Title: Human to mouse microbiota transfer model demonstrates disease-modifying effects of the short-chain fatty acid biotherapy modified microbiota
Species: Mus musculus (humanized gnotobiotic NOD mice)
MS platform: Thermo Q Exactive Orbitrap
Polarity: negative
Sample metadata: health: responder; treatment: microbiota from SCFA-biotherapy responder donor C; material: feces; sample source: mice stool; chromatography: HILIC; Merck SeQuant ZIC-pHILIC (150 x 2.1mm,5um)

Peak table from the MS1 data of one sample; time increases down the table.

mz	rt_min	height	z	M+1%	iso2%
306.098	6.20	4.6e5	-	-	-
355.162	6.20	4.4e5	-	-	-
258.144	6.20	4.1e5	-	-	-
164.035	6.20	4.1e5	-	-	-
213.041	6.20	3.9e5	-	-	-
174.023	6.20	3.9e5	-	-	-
320.114	6.20	3.9e5	-	-	-
180.066	6.20	3.8e5	-	-	-
275.078	6.20	3.5e5	-	-	-
182.028	6.20	3.4e5	-	-	-
197.082	6.20	3.3e5	-	-	-
266.067	6.20	3.2e5	-	-	-
202.018	6.20	3.1e5	-	-	-
258.098	6.20	3.1e5	-	-	-
322.142	6.20	2.9e5	-	-	-
281.114	6.20	2.8e5	-	-	-
248.058	6.20	2.7e5	-	-	-
193.017	6.20	2.7e5	-	-	-
237.060	6.20	2.7e5	-	-	-
270.033	6.20	2.4e5	-	-	-
165.056	6.21	1.6e6	-	-	-
229.072	6.21	1.2e6	-	-	-
247.119	6.21	8.2e5	-	-	-
217.072	6.21	7.6e5	-	-	-
138.020	6.21	4.8e5	-	-	-
353.049	6.21	4.5e5	-	-	-
209.046	6.21	4.2e5	-	-	-
222.089	6.21	2.8e5	-	-	-
305.044	6.21	2.5e5	-	-	-
91.022	6.23	1.3e6	-	-	-
332.042	6.23	3.3e5	-	-	-
316.047	6.23	2.4e5	-	-	-
245.067	6.24	8.5e5	-	-	-
221.045	6.24	6.3e5	-	-	-
173.045	6.24	4.2e5	-	-	-
233.093	6.24	3.2e5	-	-	-
367.151	6.24	2.9e5	-	-	-
225.161	6.26	2.8e5	-	-	-
122.033	6.26	2.8e5	-	-	-
226.072	6.27	5.8e5	-	-	-
